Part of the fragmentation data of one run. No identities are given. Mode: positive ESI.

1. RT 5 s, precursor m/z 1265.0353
high: m/z 644.0098
mid: m/z 1054.2827,865.7300,849.6273,805.8513,645.0175,643.9529,534.8345,284.9902,221.0628

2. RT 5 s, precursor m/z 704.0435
high: m/z 644.0110
mid: m/z 645.0092
low: m/z 645.9934,622.0413,86.0990

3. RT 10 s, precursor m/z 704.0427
high: m/z 644.0182
mid: m/z 645.0165,643.9352
low: m/z 311.0099

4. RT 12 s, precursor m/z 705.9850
high: m/z 705.9839,644.0117
mid: m/z 645.0125
low: m/z 685.9797,602.0140

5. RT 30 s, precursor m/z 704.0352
high: m/z 644.0110
mid: m/z 645.0163
low: m/z 666.8827,646.0194,645.8972,643.8909,590.7634,322.9238,260.9534

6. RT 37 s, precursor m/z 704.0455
high: m/z 644.0099
mid: m/z 646.0267,645.0237

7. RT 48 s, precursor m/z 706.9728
high: m/z 645.0109,644.0125
mid: m/z 646.0153,645.0715
low: m/z 603.2034,80.9488

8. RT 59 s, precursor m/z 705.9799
high: m/z 644.0112
mid: m/z 705.9793,645.0103
low: m/z 86.0952

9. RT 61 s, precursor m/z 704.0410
high: m/z 644.0131
mid: m/z 645.0135,643.9468
low: m/z 644.9587,83.0222

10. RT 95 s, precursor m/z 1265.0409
high: m/z 644.0142
mid: m/z 1012.6677,943.9193,870.1797,645.0110,642.6302,352.8605
low: m/z 1159.4712,1100.8729,1050.7367

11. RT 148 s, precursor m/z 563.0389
high: m/z 293.0120
mid: m/z 449.5136,311.0199,295.0102,294.0113
low: m/z 542.9377,462.9222,339.1704,316.9819,297.0109

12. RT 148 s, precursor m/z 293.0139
high: m/z 293.0158
mid: m/z 274.1792

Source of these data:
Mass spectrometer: maXis
Run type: blank
Title: DrugMetabolism
